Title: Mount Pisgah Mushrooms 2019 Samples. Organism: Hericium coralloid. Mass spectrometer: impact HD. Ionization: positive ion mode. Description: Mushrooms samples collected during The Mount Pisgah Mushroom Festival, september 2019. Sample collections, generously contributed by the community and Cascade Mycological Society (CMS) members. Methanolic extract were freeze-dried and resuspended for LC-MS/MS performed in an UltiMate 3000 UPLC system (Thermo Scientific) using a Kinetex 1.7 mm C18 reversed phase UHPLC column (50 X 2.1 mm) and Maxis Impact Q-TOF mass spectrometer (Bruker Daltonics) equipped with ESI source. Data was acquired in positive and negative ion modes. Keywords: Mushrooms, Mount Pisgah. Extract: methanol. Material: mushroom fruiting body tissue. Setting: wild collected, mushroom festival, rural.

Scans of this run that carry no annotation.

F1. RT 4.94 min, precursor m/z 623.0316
#m/z;相対強度
289.9316;4.7
331.9460;6.3
351.9502;5.6
353.9468;4.3
373.9569;3.7
384.2446;5.4
393.9630;14.5
395.9606;3.7
413.9711;9.7
415.9675;10.8
455.9823;15.6
457.9771;4.4
475.9903;15.3
477.9851;27.3
540.0036;74.0
541.0064;7.1
558.0151;25.4
623.0321;100.0

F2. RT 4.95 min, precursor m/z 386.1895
#m/z;相対強度
149.0409;3.3
176.0497;4.6
189.0381;8.3
190.0677;4.1
191.0156;32.8
192.0194;7.1
192.0471;5.3
204.0488;50.0
205.0525;6.3
206.0640;17.3
218.0651;24.4
230.0655;4.0
234.0605;7.7
244.0825;4.0
262.0569;8.5
316.1802;5.9
328.1807;100.0
329.1825;15.2
340.1840;8.1
342.1973;49.8
343.2025;5.7
386.1887;3.6

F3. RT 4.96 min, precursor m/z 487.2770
#m/z;相対強度
204.0472;2.8
246.0983;10.3
272.1167;2.3
342.1987;3.5
370.2294;100.0
371.2336;27.6
372.2375;2.9

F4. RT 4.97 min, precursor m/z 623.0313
#m/z;相対強度
331.9443;8.3
351.9506;7.3
393.9632;14.7
413.9713;8.3
415.9661;9.8
455.9834;14.2
457.9803;4.9
475.9891;15.6
477.9853;29.6
540.0039;77.9
541.0084;8.9
558.0151;24.9
620.3317;8.6
621.3344;4.7
623.0316;100.0

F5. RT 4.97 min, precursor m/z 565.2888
#m/z;相対強度
91.0273;2.4
246.0979;4.7
294.0985;10.9
295.1107;2.4
370.2299;12.8
371.2260;2.1
384.2415;2.1
418.2315;100.0
419.2329;31.0
420.2425;5.6
547.2765;2.8

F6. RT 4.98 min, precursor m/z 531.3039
#m/z;相対強度
328.1808;13.7
329.1840;3.1
342.1990;3.3
372.2090;3.5
384.2458;100.0
385.2495;30.8
386.2526;4.7
513.2955;4.0

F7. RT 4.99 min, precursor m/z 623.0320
#m/z;相対強度
287.9374;4.2
289.9329;5.8
328.1818;20.0
329.1844;5.4
331.9434;10.6
351.9500;7.0
373.9560;4.5
384.2456;4.4
393.9633;18.9
413.9715;10.6
415.9654;11.5
455.9806;16.7
457.9777;4.9
475.9889;17.9
477.9861;33.1
478.9856;5.0
540.0038;89.1
541.0072;9.6
558.0150;28.3
620.3317;10.5
621.3389;5.2
623.0316;100.0

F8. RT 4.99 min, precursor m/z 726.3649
#m/z;相対強度
274.0951;3.7
292.1064;100.0
293.1099;18.4
294.1116;2.5
310.1174;17.6
311.1188;3.5
337.2631;13.6
384.2452;5.7
418.2324;4.4
434.2246;2.6

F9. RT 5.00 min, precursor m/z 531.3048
#m/z;相対強度
260.1142;2.4
328.1804;21.6
329.1859;3.9
342.1971;7.0
384.2458;100.0
385.2491;28.7
386.2519;4.0
473.1938;2.9

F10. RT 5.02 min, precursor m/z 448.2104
#m/z;相対強度
200.0505;2.2
202.0684;5.2
218.0650;2.3
230.0658;48.6
231.0696;7.9
256.0864;2.1
276.0740;10.5
277.0772;3.5
302.0924;4.3
326.1682;2.1
354.1981;100.0
355.2011;26.6
356.2032;2.7
372.1721;2.0
400.2050;34.7
401.2077;9.5
402.2091;3.1

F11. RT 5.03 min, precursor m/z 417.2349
#m/z;相対強度
192.0471;2.1
204.0484;4.5
218.1013;3.9
246.0980;21.3
247.1028;3.6
258.0984;2.1
272.1158;3.9
370.2294;100.0
371.2328;28.6
372.2359;4.3

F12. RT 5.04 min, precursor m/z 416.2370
#m/z;相対強度
192.0475;2.6
204.0480;5.1
218.1015;4.6
246.0980;23.5
247.1026;5.1
258.0989;2.5
272.1153;4.2
286.1322;2.3
370.2298;100.0
371.2331;28.2
372.2362;3.6

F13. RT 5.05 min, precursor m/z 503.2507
#m/z;相対強度
130.0415;16.2
131.0450;2.1
144.0585;4.9
146.0379;2.5
170.0405;2.3
188.0521;7.5
190.0319;2.9
218.0650;9.6
316.1801;3.8
328.1810;5.3
333.1135;7.8
334.1170;2.2
342.1972;100.0
343.2003;21.8
344.2047;2.8
370.1939;2.1
370.2291;2.6
457.2442;45.3
458.2476;16.1
459.2498;2.6

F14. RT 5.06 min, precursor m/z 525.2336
#m/z;相対強度
154.9878;4.0
184.0541;11.4
210.0326;2.2
218.0630;3.0
337.2685;4.8
338.2632;2.2
342.1962;8.3
343.2003;2.6
350.1619;2.7
364.1828;8.8
365.1845;4.9
370.2336;7.4
371.2330;4.1
392.1726;6.4
409.2011;2.9
410.1889;100.0
411.1918;23.1
412.1936;3.9
460.2007;4.7
522.2628;3.5
523.2750;86.5
525.2330;38.3

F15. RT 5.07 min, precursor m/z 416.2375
#m/z;相対強度
98.9570;2.2
154.9887;4.9
192.0468;3.4
204.0478;7.8
218.1011;6.7
246.0981;28.9
247.1031;5.6
248.0777;3.4
258.0991;2.5
272.1153;5.5
286.1316;3.1
294.0859;3.9
370.2296;100.0
371.2334;28.4
372.2354;4.0

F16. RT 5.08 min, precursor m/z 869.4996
#m/z;相対強度
98.9568;6.3
109.0758;5.2
149.1108;3.7
151.1264;5.5
154.9890;42.2
165.1427;3.6
173.0015;7.6
245.2108;15.7
246.2130;4.9
263.2234;52.6
264.2271;12.7
337.2638;100.0
338.2692;25.9
417.2334;13.8
418.2392;4.2
438.2222;10.7
452.2138;6.9
457.2271;26.3
513.2120;9.7
535.2793;5.8
536.2841;3.1
806.4050;4.3

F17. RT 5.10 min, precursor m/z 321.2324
#m/z;相対強度
93.0427;2.0
95.0589;3.2
109.0386;10.1
119.0598;2.9
121.0768;2.3
123.0560;46.5
124.0595;3.8
133.0782;2.0
135.0568;6.6
137.0724;3.9
145.0790;2.1
149.0749;2.3
179.1238;100.0
180.1266;9.4
193.1403;2.7
265.1664;26.6
266.1694;2.5
303.2196;3.4
321.2312;27.3

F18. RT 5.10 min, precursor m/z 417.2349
#m/z;相対強度
95.0576;3.1
98.9572;2.7
154.9880;6.1
192.0484;2.0
204.0487;7.2
218.1008;6.1
246.0980;28.6
247.1028;4.3
248.0773;2.3
258.0964;3.3
272.1147;5.6
294.0867;3.3
370.2299;100.0
371.2321;25.3
372.2378;2.5

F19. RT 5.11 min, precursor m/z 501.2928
#m/z;相対強度
204.0485;3.4
218.0653;2.8
236.1345;2.6
260.1130;2.6
316.1817;2.1
328.1817;21.3
329.1842;5.0
342.1956;8.2
343.2001;2.7
378.0879;2.4
384.2457;100.0
385.2492;31.4
386.2516;3.5
498.3737;2.1

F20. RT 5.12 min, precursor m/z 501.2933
#m/z;相対強度
204.0478;3.4
218.0654;3.1
260.1148;2.3
328.1810;24.8
329.1849;5.4
342.1972;10.1
343.2012;2.5
384.2464;100.0
385.2497;26.4
386.2532;3.3

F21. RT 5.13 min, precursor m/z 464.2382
#m/z;相対強度
91.0264;2.5
266.1044;2.1
294.1009;20.0
295.1050;4.6
418.2315;100.0
419.2350;33.9
420.2385;5.1
464.2380;2.5

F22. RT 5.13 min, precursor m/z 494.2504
#m/z;相対強度
98.9582;2.6
121.0410;16.3
135.0570;8.2
137.0362;2.8
149.0367;2.4
154.9867;3.2
216.0495;2.4
236.1395;2.8
294.1017;3.1
296.1182;6.7
308.0822;2.3
324.1131;23.6
325.1156;7.0
326.1207;2.7
337.2662;4.7
350.1300;3.7
418.2310;5.4
419.2389;2.1
448.2431;100.0
449.2462;36.1
450.2537;5.7
494.2453;2.6

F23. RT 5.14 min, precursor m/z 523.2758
#m/z;相対強度
104.0792;3.2
184.0541;23.2
185.0584;3.3
294.0989;8.3
296.1181;2.5
328.1783;4.1
384.2450;4.5
406.2287;4.3
418.2318;100.0
419.2361;24.6
420.2412;3.0
434.2334;3.8
452.2355;11.3
453.2466;3.4
458.1916;2.7
464.2388;15.0
465.2347;2.6
476.2086;3.0
477.2129;2.6
486.2229;8.0
494.2171;4.3
523.2773;14.9

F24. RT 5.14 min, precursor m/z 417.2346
#m/z;相対強度
91.0266;24.5
105.0434;7.8
130.0419;6.1
176.0511;5.7
203.0398;17.9
204.0471;7.7
216.0517;4.6
236.0916;5.3
246.0973;9.0
251.0917;4.9
264.0907;10.3
265.0722;6.6
266.1046;23.0
282.1019;6.1
294.1006;100.0
295.1059;17.7
306.1007;13.2
320.1162;18.0
332.1552;6.0
334.1309;7.0
370.2289;24.3
371.2318;8.4

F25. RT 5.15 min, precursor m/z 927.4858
#m/z;相対強度
418.2321;100.0
419.2357;28.2
420.2393;4.7
464.2389;89.9
465.2422;28.4
466.2448;4.6

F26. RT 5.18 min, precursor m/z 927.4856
#m/z;相対強度
337.2637;3.9
338.2637;4.7
384.2433;2.5
418.2317;100.0
419.2359;24.8
420.2385;4.2
421.2317;2.0
446.2284;2.2
452.2325;4.4
464.2390;87.3
465.2386;31.4
466.2470;6.5
467.2878;3.1
486.2176;9.9
487.2254;2.7
508.2058;4.1
636.3719;2.7

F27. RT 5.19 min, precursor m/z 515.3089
#m/z;相対強度
86.0689;4.7
184.0568;8.1
234.0627;2.2
246.0974;7.0
248.0793;2.7
317.1921;2.2
328.1919;2.6
370.2296;100.0
371.2326;27.4
372.2374;3.4
384.2467;11.0
385.2542;2.4
418.2291;2.2
453.2440;2.0
474.2190;5.4
475.2177;2.6
504.2213;3.3

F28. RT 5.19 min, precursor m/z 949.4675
#m/z;相対強度
384.2492;11.0
385.2467;8.1
421.2308;5.7
430.2533;13.3
452.2314;10.8
474.2259;9.1
475.2143;9.2
483.2978;9.2
484.3091;5.3
485.2342;5.5
486.2204;100.0
487.2242;32.8
508.2129;7.0
549.2821;10.7
656.3277;18.0
947.4486;7.0

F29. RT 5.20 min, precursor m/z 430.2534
#m/z;相対強度
164.0501;2.7
192.0475;13.1
204.0484;12.4
205.0534;2.1
206.0640;4.3
218.0652;2.5
260.1146;9.0
261.1186;2.0
316.1806;13.6
317.1837;3.3
328.1811;33.4
329.1845;8.5
342.1978;3.4
384.2459;100.0
385.2494;31.1
386.2522;4.0

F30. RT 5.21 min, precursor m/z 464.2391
#m/z;相対強度
91.0260;4.1
203.0401;2.2
264.0888;2.3
266.1046;3.3
294.1005;25.5
295.1060;7.0
306.1037;2.8
320.1175;2.6
418.2317;100.0
419.2358;35.6
420.2380;7.3

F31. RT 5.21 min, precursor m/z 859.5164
#m/z;相対強度
384.2460;100.0
385.2496;27.1
386.2530;4.1
430.2531;89.0
431.2563;25.8
432.2588;4.0

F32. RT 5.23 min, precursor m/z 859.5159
#m/z;相対強度
328.1814;2.5
384.2464;100.0
385.2497;26.6
386.2522;3.6
430.2533;78.8
431.2567;23.1
432.2602;3.5

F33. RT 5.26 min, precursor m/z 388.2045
#m/z;相対強度
188.0518;8.9
191.0395;9.7
218.0647;100.0
219.0677;10.4
264.0734;65.2
265.0763;9.0
342.1953;2.3

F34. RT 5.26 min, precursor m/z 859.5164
#m/z;相対強度
283.0803;2.9
384.1751;2.6
384.2449;100.0
385.2474;23.4
386.2529;3.0
407.2111;3.7
408.2166;4.0
412.2355;2.5
430.2519;83.7
431.2559;16.7
432.1686;2.8
432.2589;2.5
433.2267;7.7
451.2060;2.7
452.2381;4.4
474.2192;15.1
736.4110;3.2
749.3641;4.0
779.4064;2.8
780.4146;4.1
824.4083;8.3
825.4022;5.0

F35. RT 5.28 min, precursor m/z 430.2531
#m/z;相対強度
192.0466;4.6
204.0479;20.0
205.0537;3.0
206.0636;8.0
218.0651;14.7
219.0700;3.1
260.1147;7.2
299.1542;2.6
316.1790;4.4
328.1809;57.3
329.1837;13.9
342.1972;23.1
343.2007;7.2
384.2455;100.0
385.2491;31.8
386.2521;4.1

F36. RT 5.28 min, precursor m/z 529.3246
#m/z;相対強度
246.0978;6.1
370.2296;100.0
371.2332;28.7
372.2354;3.0
384.2456;12.3
385.2490;4.3

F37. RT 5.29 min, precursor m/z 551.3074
#m/z;相対強度
328.1833;1.3
370.2298;17.5
371.2323;3.9
384.2480;14.4
385.2487;3.2
392.2109;14.9
393.2111;3.7
406.2296;11.2
407.2310;2.1
420.2083;5.8
421.2109;1.3
427.1819;1.5
434.2205;2.7
438.2198;50.6
439.1806;1.6
439.2244;13.4
440.2311;2.2
452.2331;28.4
453.2362;7.4
505.3018;1.5
508.2018;1.2
551.3066;100.0

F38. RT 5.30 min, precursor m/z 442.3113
#m/z;相対強度
138.0316;6.0
142.0645;7.0
143.0304;7.7
150.1190;7.8
156.0444;20.1
158.0609;47.0
168.0443;20.9
175.0552;6.4
184.0404;8.9
186.0565;100.0
187.0608;25.5
192.0555;5.9
208.0374;5.7
253.1252;6.8
286.0632;6.1
316.1764;7.0
346.1182;6.1
385.1607;5.7
396.3116;9.6
414.3199;20.2
424.2954;14.9
442.3091;12.4

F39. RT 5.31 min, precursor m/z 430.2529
#m/z;相対強度
191.0150;3.9
192.0459;4.3
204.0488;18.2
205.0549;3.2
206.0643;6.9
218.0654;14.8
219.0671;2.2
260.1141;7.4
299.1535;2.2
316.1794;3.7
328.1803;44.9
329.1834;12.5
342.1978;22.0
343.2010;4.9
384.2458;100.0
385.2496;32.8
386.2517;3.6

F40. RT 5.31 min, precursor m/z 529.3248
#m/z;相対強度
168.0586;2.0
246.0987;2.0
248.0796;2.3
316.1816;2.0
328.1804;10.8
329.1838;3.5
342.1967;2.9
370.2299;30.5
371.2335;10.3
384.2455;100.0
385.2488;26.4
412.2446;2.4

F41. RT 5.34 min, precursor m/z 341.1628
#m/z;相対強度
109.0745;4.5
119.0268;5.8
147.0229;11.1
151.0196;4.3
177.0377;14.9
178.0393;8.7
189.0307;4.5
193.0157;6.0
204.9978;4.3
217.0301;100.0
218.0312;6.5
219.0340;6.2
220.9957;3.8
232.9932;6.3
239.0055;4.2
251.0050;4.8
257.0201;3.5
287.0257;3.1
323.1535;34.5
324.1545;4.7
325.0775;3.1
341.1637;24.7

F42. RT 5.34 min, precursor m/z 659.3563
#m/z;相対強度
177.0352;4.0
195.0466;4.2
214.0219;3.1
217.0305;13.8
223.0278;20.4
301.1682;2.9
311.0564;2.7
323.1519;15.8
324.1545;3.4
341.1630;100.0
342.1662;22.7
343.1684;2.5
373.1222;4.6

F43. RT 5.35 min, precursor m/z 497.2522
#m/z;相対強度
177.0349;25.2
178.0390;2.7
189.0312;2.5
193.0158;4.2
195.0469;13.8
214.0216;17.2
223.0276;100.0
224.0326;4.1
225.0280;2.5
232.0348;4.4
253.0256;3.4
269.0182;2.8
271.0368;3.5
275.0803;2.6
299.1516;3.0
301.1679;6.1
311.0557;8.1
355.1103;2.5
373.1246;2.8
375.1381;4.2
429.0800;3.7
437.2797;2.4

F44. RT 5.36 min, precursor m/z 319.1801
#m/z;相対強度
119.0247;2.5
147.0220;21.1
149.0379;6.1
165.0347;2.4
177.0352;100.0
178.0387;8.5
195.0466;13.6
301.1691;4.2

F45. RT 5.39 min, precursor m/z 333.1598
#m/z;相対強度
81.0403;2.6
105.0069;3.3
123.0925;6.1
133.0050;5.5
152.9967;5.7
161.0023;46.6
162.0063;3.7
163.0177;2.1
191.0155;100.0
192.0187;8.6
193.0304;8.1
205.0322;8.9
209.0271;45.2
210.0303;3.2
219.0487;2.5
233.0649;3.0
247.0818;6.2
259.0819;3.4
315.1488;4.9

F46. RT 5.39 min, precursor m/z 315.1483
#m/z;相対強度
81.0424;9.8
119.0239;5.5
123.0940;31.0
133.0063;13.0
135.0176;4.1
147.0227;32.8
149.0373;10.1
161.0029;51.4
177.0353;100.0
191.0153;94.5
192.0212;7.4
193.0310;15.4
195.0472;15.4
205.0289;10.2
206.0373;5.6
207.0458;4.3
219.0491;9.7
245.0657;5.5
247.0828;4.3
259.0831;5.5
301.1665;6.5
315.1497;8.2

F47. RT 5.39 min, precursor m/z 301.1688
#m/z;相対強度
91.0269;3.9
119.0246;3.7
147.0232;25.4
149.0369;5.4
177.0347;100.0
178.0377;11.6
301.1650;4.4

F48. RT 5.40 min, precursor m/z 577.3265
#m/z;相対強度
328.1807;14.1
329.1838;3.1
342.1978;4.1
384.2459;100.0
385.2496;32.3
386.2517;2.5
418.2313;31.3
419.2351;8.5

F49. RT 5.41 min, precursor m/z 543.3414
#m/z;相対強度
192.0464;2.2
260.1154;2.8
316.1808;3.5
328.1809;11.1
329.1835;3.0
384.2459;100.0
385.2492;26.9
386.2510;3.7

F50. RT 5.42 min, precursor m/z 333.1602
#m/z;相対強度
81.0390;2.6
95.0588;4.8
133.0056;2.6
152.9983;7.4
161.0020;64.0
162.0055;5.9
163.0215;2.7
191.0149;100.0
192.0206;8.0
193.0290;8.3
205.0320;9.9
209.0264;56.2
210.0318;4.8
217.0321;2.7
219.0451;4.7
233.0646;4.6
235.1553;2.8
245.0641;3.0
247.0831;2.8
259.0774;2.7
286.0605;2.2
315.1474;5.6

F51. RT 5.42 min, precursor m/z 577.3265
#m/z;相対強度
328.1804;14.5
329.1856;3.4
342.1996;3.1
384.2458;100.0
385.2485;26.4
386.2553;4.7
418.2327;10.0

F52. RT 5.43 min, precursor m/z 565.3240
#m/z;相対強度
328.1791;1.9
384.2455;11.7
385.2476;4.2
406.2285;15.9
407.2304;6.3
433.2413;1.7
434.2249;2.9
452.2360;66.2
453.2389;18.5
454.2424;3.6
565.3234;100.0

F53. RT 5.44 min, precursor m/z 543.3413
#m/z;相対強度
204.0501;2.8
328.1807;18.7
329.1829;4.1
342.1976;6.5
384.2459;100.0
385.2499;26.8
386.2522;3.1

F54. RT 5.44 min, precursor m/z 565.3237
#m/z;相対強度
154.9855;2.0
328.1759;3.1
384.2451;13.9
385.2459;3.3
406.2267;15.8
407.2302;1.9
434.2216;4.9
441.1993;1.9
451.2526;1.9
452.2353;71.9
453.2390;18.0
454.2440;2.6
482.2372;1.9
565.3219;100.0

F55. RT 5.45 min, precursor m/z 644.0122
#m/z;相対強度
328.1798;6.7
370.2310;2.1
384.2462;100.0
385.2494;25.0
386.2471;2.6
412.2424;12.0
413.2473;3.0

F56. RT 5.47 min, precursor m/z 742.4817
#m/z;相対強度
232.0831;1.8
328.1793;3.9
356.2133;61.4
357.2178;15.8
358.2200;1.9
370.2307;10.1
371.2332;3.7
427.2859;1.7
599.5016;4.0
742.4819;100.0

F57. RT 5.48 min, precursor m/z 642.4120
#m/z;相対強度
215.0173;8.2
260.1215;2.5
277.2032;3.2
301.1652;2.7
303.1830;3.2
323.0964;2.9
323.2471;3.1
325.1983;2.4
328.1797;10.2
329.1826;2.2
339.1448;9.0
371.1271;2.3
384.2441;100.0
385.2478;31.4
386.2545;2.6
408.2748;2.5
412.2406;13.0
413.2464;3.9
414.2457;2.5
639.4041;7.8
640.3674;3.9
640.4115;5.9

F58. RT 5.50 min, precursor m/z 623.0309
#m/z;相対強度
331.9434;9.9
351.9528;4.8
393.9646;18.1
413.9716;11.0
415.9656;10.4
455.9821;14.0
457.9776;5.3
475.9869;15.1
477.9851;30.4
478.9856;4.2
540.0045;82.9
541.0056;8.4
558.0157;29.7
623.0316;100.0

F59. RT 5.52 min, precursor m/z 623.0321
#m/z;相対強度
331.9443;6.8
333.9390;4.0
351.9516;5.7
353.9455;3.8
393.9627;20.0
413.9712;8.7
415.9673;8.9
455.9838;14.8
457.9809;4.5
475.9892;16.3
477.9846;32.7
540.0045;80.7
541.0084;8.2
558.0153;31.3
623.0306;100.0

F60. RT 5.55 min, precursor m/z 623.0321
#m/z;相対強度
269.9238;4.2
289.9289;6.1
290.9156;4.2
309.9399;4.3
331.9427;11.1
351.9516;8.9
353.9449;5.4
393.9632;21.5
413.9722;11.3
415.9661;11.8
455.9818;19.4
457.9776;5.7
475.9904;19.3
477.9853;34.5
478.9860;4.7
540.0048;100.0
541.0008;9.6
558.0151;31.6
623.0328;97.1

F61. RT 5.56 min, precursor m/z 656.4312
#m/z;相対強度
95.0577;2.2
260.1131;2.1
328.1833;5.9
329.1829;2.4
358.1860;4.9
384.2454;100.0
385.2503;17.7
386.2498;4.8
412.2454;13.9
413.2430;4.1
525.3243;2.9
653.4205;5.2

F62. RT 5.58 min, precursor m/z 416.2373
#m/z;相対強度
190.0311;2.6
191.0397;5.5
216.0852;4.4
246.0980;100.0
247.1015;17.7
292.1059;58.0
293.1087;10.6
370.2285;3.4

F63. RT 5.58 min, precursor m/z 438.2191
#m/z;相対強度
314.0891;100.0
315.0910;20.0
438.2204;19.9
